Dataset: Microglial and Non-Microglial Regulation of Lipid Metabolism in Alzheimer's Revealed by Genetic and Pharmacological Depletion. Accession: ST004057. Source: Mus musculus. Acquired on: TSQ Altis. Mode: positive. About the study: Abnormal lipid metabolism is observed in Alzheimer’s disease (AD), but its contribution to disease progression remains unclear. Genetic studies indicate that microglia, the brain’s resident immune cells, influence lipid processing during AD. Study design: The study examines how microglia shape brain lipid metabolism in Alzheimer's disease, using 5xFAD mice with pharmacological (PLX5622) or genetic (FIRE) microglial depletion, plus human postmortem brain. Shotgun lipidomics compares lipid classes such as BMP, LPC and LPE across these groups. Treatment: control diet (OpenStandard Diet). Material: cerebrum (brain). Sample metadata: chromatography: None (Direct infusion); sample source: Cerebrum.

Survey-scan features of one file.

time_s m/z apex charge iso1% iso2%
724 597.0 2.7e5 - - -
724 944.8 2.6e5 - - -
725 895.2 3.1e5 - - -
725 538.1 3.1e5 - - -
725 889.6 2.8e5 - - -
725 885.2 2.7e5 - - -
725 511.2 2.6e5 - - -
726 675.4 8.9e5 - - -
726 631.7 3.1e5 - - -
726 585.0 2.7e5 - - -
728 893.7 3.1e5 - - -
728 676.9 2.6e5 - - -
729 598.9 4.2e5 - - -
729 687.4 3.5e5 - - -
729 615.3 2.7e5 - - -
730 874.6 3.1e5 - - -
730 869.3 2.6e5 - - -
732 717.8 3.6e5 - - -
732 968.9 3.3e5 - - -
732 600.5 3.1e5 - - -
732 687.0 3.1e5 - - -
733 750.0 5.2e5 - - -
733 877.8 3.5e5 - - -
733 884.3 3.0e5 - - -
733 619.7 2.9e5 - - -
733 635.4 2.8e5 - - -
733 958.5 2.6e5 - - -
734 730.2 4.2e5 - - -
734 667.5 3.0e5 - - -
734 970.8 2.7e5 - - -
736 746.4 8.4e5 - - -
736 865.2 2.8e5 - - -
736 603.1 2.6e5 - - -
737 898.0 3.7e5 - - -
737 900.9 3.4e5 - - -
737 575.6 2.9e5 - - -
737 720.7 2.7e5 - - -
737 928.6 2.6e5 - - -
738 566.2 3.6e5 - - -
738 923.6 3.1e5 1 84 -
